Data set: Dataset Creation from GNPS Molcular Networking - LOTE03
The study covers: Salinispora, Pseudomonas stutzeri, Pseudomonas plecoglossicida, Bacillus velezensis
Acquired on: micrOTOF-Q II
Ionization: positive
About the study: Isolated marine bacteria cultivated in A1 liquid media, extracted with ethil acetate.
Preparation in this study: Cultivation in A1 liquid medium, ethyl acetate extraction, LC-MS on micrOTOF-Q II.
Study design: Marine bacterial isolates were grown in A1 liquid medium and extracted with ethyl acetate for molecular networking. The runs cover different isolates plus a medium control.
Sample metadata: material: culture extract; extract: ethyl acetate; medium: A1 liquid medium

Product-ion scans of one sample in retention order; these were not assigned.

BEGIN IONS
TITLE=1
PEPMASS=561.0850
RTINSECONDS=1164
406.024 100
424.030 82
286.990 40
258.990 18
407.024 17
544.298 16
425.025 15
271.963 13
408.028 12
288.981 11
287.985 10
543.259 7
559.293 7
545.289 7
END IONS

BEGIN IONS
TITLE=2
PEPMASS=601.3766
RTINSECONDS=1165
599.341 100
105.070 82
509.437 78
109.090 64
95.085 61
119.069 60
583.333 60
355.260 55
599.198 53
310.181 53
408.157 52
598.310 49
375.113 48
582.341 48
END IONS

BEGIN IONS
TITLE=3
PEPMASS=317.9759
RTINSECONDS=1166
302.948 100
316.306 74
105.066 52
317.974 38
281.225 31
316.221 31
91.053 29
304.039 26
304.938 26
269.968 24
271.011 24
301.265 23
289.988 23
298.156 22
END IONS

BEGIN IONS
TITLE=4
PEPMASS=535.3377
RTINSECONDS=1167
105.065 100
401.339 70
481.292 69
383.329 44
463.289 43
464.304 24
309.166 18
465.313 18
103.063 17
355.254 16
119.075 15
107.083 14
482.303 13
483.281 13
END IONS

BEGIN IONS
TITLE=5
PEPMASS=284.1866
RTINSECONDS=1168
266.171 100
100.034 20
267.190 19
126.055 9
110.049 9
112.044 9
106.065 8
96.047 7
98.036 6
138.060 5
109.090 5
105.057 5
95.063 4
118.062 4
END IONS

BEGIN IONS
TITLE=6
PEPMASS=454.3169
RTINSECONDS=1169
355.262 100
317.974 44
401.268 38
356.267 25
373.274 13
454.313 13
402.268 9
319.971 7
318.978 7
269.971 5
302.952 5
105.066 4
289.979 4
374.271 3
END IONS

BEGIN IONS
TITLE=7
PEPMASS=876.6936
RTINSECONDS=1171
751.623 100
752.623 67
770.634 50
787.649 44
769.630 44
788.644 44
805.647 25
806.656 21
150.058 17
753.641 15
109.102 14
823.660 14
842.671 11
750.625 10
END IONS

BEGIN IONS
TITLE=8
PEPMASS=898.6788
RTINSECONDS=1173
510.385 100
415.319 97
882.664 64
439.321 51
511.355 49
355.271 42
397.301 40
309.118 39
457.322 38
864.650 37
846.667 32
493.349 32
494.367 25
883.643 21
END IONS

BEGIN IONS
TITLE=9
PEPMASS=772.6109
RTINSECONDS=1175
682.547 100
683.559 68
684.555 23
109.099 21
410.317 19
700.585 16
422.297 14
558.417 13
365.231 11
600.454 11
123.116 10
369.273 10
601.488 10
286.172 10
END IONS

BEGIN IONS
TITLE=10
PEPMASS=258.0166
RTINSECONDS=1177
149.027 100
121.011 91
148.027 65
104.046 57
111.022 42
117.051 35
210.009 34
122.004 29
110.008 29
123.018 29
139.015 29
167.990 29
177.019 25
164.011 24
END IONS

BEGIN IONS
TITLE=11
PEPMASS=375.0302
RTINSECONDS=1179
375.029 100
355.262 45
338.207 25
356.254 17
373.261 10
339.215 8
265.043 7
281.042 6
357.253 6
293.041 6
150.053 5
358.288 4
327.019 4
294.046 3
END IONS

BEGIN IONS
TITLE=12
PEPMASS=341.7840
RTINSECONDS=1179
284.287 100
326.221 84
340.276 42
105.064 41
282.285 31
297.133 29
109.090 24
324.213 22
107.078 22
323.064 20
281.156 20
144.091 19
282.121 19
92.050 19
END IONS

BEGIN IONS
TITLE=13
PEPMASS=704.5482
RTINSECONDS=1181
614.491 100
615.495 53
150.055 15
616.494 10
422.309 8
109.098 8
342.241 8
410.309 7
632.503 7
354.246 5
490.360 4
408.286 4
394.265 4
478.368 4
END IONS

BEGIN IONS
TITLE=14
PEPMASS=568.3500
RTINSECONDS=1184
566.357 100
551.321 31
105.067 23
568.351 22
548.331 17
549.341 12
531.324 12
447.254 11
121.059 11
513.309 10
552.334 10
373.255 9
368.266 9
530.339 8
END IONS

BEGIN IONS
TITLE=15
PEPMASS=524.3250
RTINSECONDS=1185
403.235 100
387.217 83
105.069 76
522.375 61
507.283 55
404.246 38
121.057 38
313.186 37
355.256 34
508.315 34
103.056 34
463.258 33
269.140 29
270.159 28
END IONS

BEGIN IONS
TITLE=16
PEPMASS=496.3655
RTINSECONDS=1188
357.276 100
333.121 52
441.276 51
283.162 46
351.088 46
357.961 41
476.301 41
358.177 37
494.370 37
359.203 36
361.109 35
425.360 35
454.137 34
264.087 31
END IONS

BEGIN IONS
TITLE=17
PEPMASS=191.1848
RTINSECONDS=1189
91.048 100
105.068 84
107.090 81
103.045 75
119.082 64
115.050 44
118.066 38
92.046 33
106.991 33
95.080 33
106.084 29
93.060 27
135.104 27
121.090 26
END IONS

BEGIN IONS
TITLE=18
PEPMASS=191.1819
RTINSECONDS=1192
105.070 100
91.050 44
92.047 24
104.076 23
133.044 21
133.136 21
143.061 17
103.053 16
135.115 16
106.075 14
119.081 13
117.065 6
120.111 5
95.000 5
END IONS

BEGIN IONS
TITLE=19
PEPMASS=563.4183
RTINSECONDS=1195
311.221 100
329.233 69
312.226 20
293.209 9
330.238 8
109.096 8
285.210 8
95.080 6
509.380 6
107.081 4
123.116 4
327.209 3
111.075 3
405.338 2
END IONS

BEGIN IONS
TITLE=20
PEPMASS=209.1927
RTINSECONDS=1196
115.050 100
98.055 35
93.066 14
109.090 14
193.067 13
103.051 11
149.131 11
140.050 10
152.187 9
95.074 8
128.048 8
116.043 7
112.021 7
97.059 6
END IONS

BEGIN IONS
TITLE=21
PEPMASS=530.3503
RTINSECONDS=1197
120.041 100
357.276 17
138.053 13
337.255 13
474.293 6
121.051 6
475.300 5
338.254 4
358.283 4
355.256 3
105.066 2
END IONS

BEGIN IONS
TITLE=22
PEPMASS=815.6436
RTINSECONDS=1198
387.324 100
369.312 78
388.333 58
370.323 33
351.304 14
357.279 13
389.322 12
355.273 11
406.331 10
405.332 10
426.315 10
373.271 10
371.313 10
424.296 9
END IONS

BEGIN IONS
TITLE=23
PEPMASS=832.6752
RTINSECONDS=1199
440.374 100
369.311 70
441.374 70
387.325 69
370.317 53
388.327 40
442.372 22
407.234 19
443.260 17
389.233 13
425.245 12
352.304 11
351.292 11
405.322 11
END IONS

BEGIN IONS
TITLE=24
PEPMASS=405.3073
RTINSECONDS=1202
368.223 100
386.232 50
268.263 35
369.227 26
387.237 13
405.302 12
353.244 8
371.261 6
269.266 5
93.051 4
260.127 4
370.225 4
180.070 3
108.076 3
END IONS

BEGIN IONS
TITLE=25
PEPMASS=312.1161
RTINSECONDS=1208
312.113 100
140.050 13
167.062 8
141.054 3
185.078 2
265.179 2
168.052 1
296.177 1
293.173 1
213.065 1
97.118 1
283.118 1
294.161 1
267.173 1
END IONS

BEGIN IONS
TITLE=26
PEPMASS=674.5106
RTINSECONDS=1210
674.502 100
657.478 36
501.317 29
291.212 24
658.469 20
349.257 16
407.312 15
117.086 15
337.243 12
502.336 11
425.294 10
517.313 10
355.259 9
357.258 9
END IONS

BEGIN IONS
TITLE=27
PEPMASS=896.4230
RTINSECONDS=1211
469.274 100
453.292 24
470.270 21
827.611 20
413.305 18
825.653 17
604.278 16
809.555 16
488.212 16
463.232 15
274.009 14
554.965 14
485.163 13
466.481 13
END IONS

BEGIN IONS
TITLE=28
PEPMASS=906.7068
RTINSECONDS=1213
782.616 100
799.644 83
818.653 62
783.633 57
487.301 54
854.708 49
479.228 45
801.615 43
836.656 43
413.300 38
478.264 38
451.304 38
346.220 37
781.625 37
END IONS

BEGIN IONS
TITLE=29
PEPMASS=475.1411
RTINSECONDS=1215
395.127 100
475.137 61
396.131 27
414.297 11
413.306 11
439.123 9
457.138 8
423.284 6
405.280 5
472.265 5
473.115 5
442.262 4
105.063 4
424.297 4
END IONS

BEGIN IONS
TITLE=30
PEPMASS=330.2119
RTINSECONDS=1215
95.080 100
120.048 100
109.095 80
91.047 52
107.084 48
105.065 30
93.064 23
111.078 19
313.190 17
121.097 15
133.105 14
118.021 14
328.202 13
277.216 13
END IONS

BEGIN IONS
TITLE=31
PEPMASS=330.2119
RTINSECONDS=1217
95.077 100
120.047 62
270.182 56
91.048 45
105.064 42
103.016 40
107.081 35
109.101 33
93.061 29
118.033 28
86.053 27
121.095 26
277.213 23
111.082 20
END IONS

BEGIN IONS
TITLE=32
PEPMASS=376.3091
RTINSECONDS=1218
107.083 100
357.280 61
135.115 61
109.098 58
95.078 54
105.068 53
121.100 30
119.083 28
91.047 25
358.282 17
111.077 17
151.092 17
97.059 16
93.062 14
END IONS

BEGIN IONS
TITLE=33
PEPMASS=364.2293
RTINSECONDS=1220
364.228 100
306.168 48
120.037 27
271.079 27
344.171 23
106.060 20
289.161 19
345.136 17
107.075 17
326.197 16
329.217 16
347.296 16
346.197 15
272.094 15
END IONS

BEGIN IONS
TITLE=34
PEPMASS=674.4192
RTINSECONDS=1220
501.322 100
502.323 32
519.327 19
339.269 17
357.279 14
657.475 13
291.214 9
503.328 7
658.485 7
358.282 6
520.334 6
537.345 6
117.093 5
321.254 5
END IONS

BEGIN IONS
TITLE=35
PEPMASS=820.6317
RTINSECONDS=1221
400.246 100
382.239 81
431.257 33
401.250 30
364.226 21
383.239 18
713.570 8
365.234 6
712.555 5
432.263 5
714.581 4
150.051 4
135.115 3
731.582 3
END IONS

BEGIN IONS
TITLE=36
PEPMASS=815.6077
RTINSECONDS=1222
387.289 100
369.278 84
388.292 59
370.281 53
405.297 21
406.304 14
389.295 10
337.252 10
371.285 8
423.305 5
338.259 5
424.318 5
319.241 4
357.277 4
END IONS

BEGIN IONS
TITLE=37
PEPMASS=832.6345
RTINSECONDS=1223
440.338 100
369.279 93
441.340 69
387.289 59
370.282 59
388.293 33
405.300 20
423.309 14
442.343 13
406.303 11
337.253 10
371.283 10
816.607 9
424.313 7
END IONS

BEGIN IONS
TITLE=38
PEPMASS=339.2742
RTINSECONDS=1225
321.258 100
322.251 25
107.082 11
266.197 7
296.289 7
281.242 6
105.062 5
159.116 5
295.238 5
123.078 5
311.261 4
319.229 4
119.082 4
279.206 4
END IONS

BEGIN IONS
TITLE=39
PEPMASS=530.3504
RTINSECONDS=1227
120.042 100
138.054 12
357.278 11
121.046 8
358.280 3
92.046 3
END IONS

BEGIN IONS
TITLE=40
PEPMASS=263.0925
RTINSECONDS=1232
140.048 100
141.054 24
114.032 11
185.061 10
113.050 8
168.064 7
167.061 7
96.044 6
109.092 6
261.125 5
257.981 5
134.098 5
126.041 5
117.071 4
END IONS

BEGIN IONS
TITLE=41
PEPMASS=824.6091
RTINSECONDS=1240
416.315 100
417.320 57
438.323 44
434.327 43
435.329 31
385.274 26
341.281 12
323.272 10
418.318 10
342.288 7
436.333 7
324.276 5
353.246 3
367.268 3
END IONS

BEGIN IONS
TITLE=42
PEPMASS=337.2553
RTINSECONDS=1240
319.233 100
106.060 44
301.197 38
320.248 34
119.084 33
267.219 32
105.068 30
109.104 28
291.115 27
304.221 27
104.069 25
293.109 24
129.061 23
195.074 23
END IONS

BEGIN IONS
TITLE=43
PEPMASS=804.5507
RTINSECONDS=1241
413.267 100
414.269 63
415.271 22
416.268 2
END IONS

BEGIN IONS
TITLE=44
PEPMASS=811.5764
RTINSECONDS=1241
385.276 100
386.279 55
387.289 20
403.283 15
422.250 12
408.308 10
369.273 9
404.279 9
354.263 8
423.229 7
367.282 7
405.290 6
421.285 6
368.274 6
END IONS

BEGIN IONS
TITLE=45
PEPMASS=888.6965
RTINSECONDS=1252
469.373 100
468.368 98
398.303 90
397.305 84
471.301 79
439.359 67
415.311 50
438.357 43
368.297 42
872.668 39
367.299 38
385.306 35
386.319 32
470.371 32
END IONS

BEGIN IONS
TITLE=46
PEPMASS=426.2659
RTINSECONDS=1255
355.266 100
408.251 90
426.262 74
356.270 46
373.275 35
409.278 33
288.146 23
424.249 21
406.216 18
407.276 17
411.312 17
105.070 15
280.191 15
372.257 14
END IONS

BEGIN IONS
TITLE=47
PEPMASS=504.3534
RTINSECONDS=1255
412.305 100
394.291 48
96.038 40
340.989 38
346.271 37
334.272 34
484.281 29
368.987 28
413.303 22
502.292 20
376.281 19
325.959 18
126.054 16
485.292 13
END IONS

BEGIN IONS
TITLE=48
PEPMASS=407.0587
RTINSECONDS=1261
407.055 100
341.042 46
389.043 37
342.044 21
278.052 17
355.264 12
295.054 11
325.044 11
326.021 9
390.048 8
343.043 7
310.019 5
391.037 5
279.053 5
END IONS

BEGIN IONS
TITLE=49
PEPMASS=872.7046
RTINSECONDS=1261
452.363 100
855.683 88
838.679 82
407.065 81
801.648 64
109.099 58
783.640 56
510.354 55
485.341 54
856.721 50
837.693 48
509.354 40
839.684 38
363.301 36
END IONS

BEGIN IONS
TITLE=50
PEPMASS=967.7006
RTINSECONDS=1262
509.338 100
878.633 57
896.646 55
796.619 36
407.046 31
914.635 28
879.635 26
877.614 23
531.328 23
510.340 22
861.637 21
915.643 19
898.669 18
932.703 17
END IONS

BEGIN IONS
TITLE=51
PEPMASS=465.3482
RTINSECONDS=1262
325.273 100
413.301 66
326.282 33
395.306 30
414.306 22
463.334 20
415.315 19
397.305 15
411.301 11
323.265 7
396.313 6
105.070 6
123.081 5
131.085 5
END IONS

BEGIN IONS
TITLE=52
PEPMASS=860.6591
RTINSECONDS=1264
753.610 100
754.611 41
771.588 38
325.270 36
441.285 35
407.049 28
478.285 26
409.266 25
774.617 25
444.281 24
383.322 23
808.651 23
471.315 22
355.263 22
END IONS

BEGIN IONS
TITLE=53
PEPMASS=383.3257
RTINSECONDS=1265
365.311 100
368.258 66
367.303 54
105.072 49
366.267 39
107.088 30
106.070 27
298.302 25
350.062 25
150.052 24
338.312 24
313.191 23
133.097 22
104.061 21
END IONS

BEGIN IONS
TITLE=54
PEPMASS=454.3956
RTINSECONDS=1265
383.330 100
365.320 31
384.331 28
399.301 10
105.064 9
417.329 8
402.337 8
366.321 7
357.281 7
381.326 6
401.338 6
400.306 5
109.092 5
363.293 5
END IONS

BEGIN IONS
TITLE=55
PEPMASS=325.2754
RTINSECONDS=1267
325.274 100
280.162 45
307.134 33
277.109 29
274.234 28
105.065 27
311.201 27
167.832 27
278.138 27
109.063 25
288.202 25
98.977 25
281.181 23
298.175 23
END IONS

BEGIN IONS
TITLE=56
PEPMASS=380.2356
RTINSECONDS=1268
365.312 100
380.239 91
98.090 89
107.079 30
120.042 19
133.096 15
311.238 15
332.117 14
364.237 13
105.060 13
378.235 13
327.220 13
113.034 12
110.093 12
END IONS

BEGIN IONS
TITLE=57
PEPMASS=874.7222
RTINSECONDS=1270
439.363 100
368.307 96
438.353 82
367.307 81
386.313 78
385.309 62
366.326 57
858.687 51
859.677 50
440.363 39
454.384 38
349.290 37
369.298 37
455.395 35
END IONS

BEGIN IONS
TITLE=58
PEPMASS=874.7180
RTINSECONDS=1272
367.302 100
368.301 81
386.312 77
439.359 68
859.686 59
858.690 56
438.360 54
385.304 52
365.325 46
455.383 41
369.308 35
440.349 34
443.296 33
387.304 27
END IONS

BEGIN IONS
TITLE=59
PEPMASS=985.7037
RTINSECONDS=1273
860.626 100
878.630 82
859.623 56
861.629 40
879.633 39
828.605 37
877.642 31
896.637 27
897.654 20
827.597 20
121.100 20
95.079 19
812.608 18
914.660 17
END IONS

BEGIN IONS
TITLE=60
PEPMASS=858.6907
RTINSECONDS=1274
385.302 100
439.345 93
367.291 86
438.354 80
842.661 46
368.295 44
386.308 44
843.683 28
421.319 26
403.309 25
369.312 25
440.368 22
349.296 18
466.312 18
END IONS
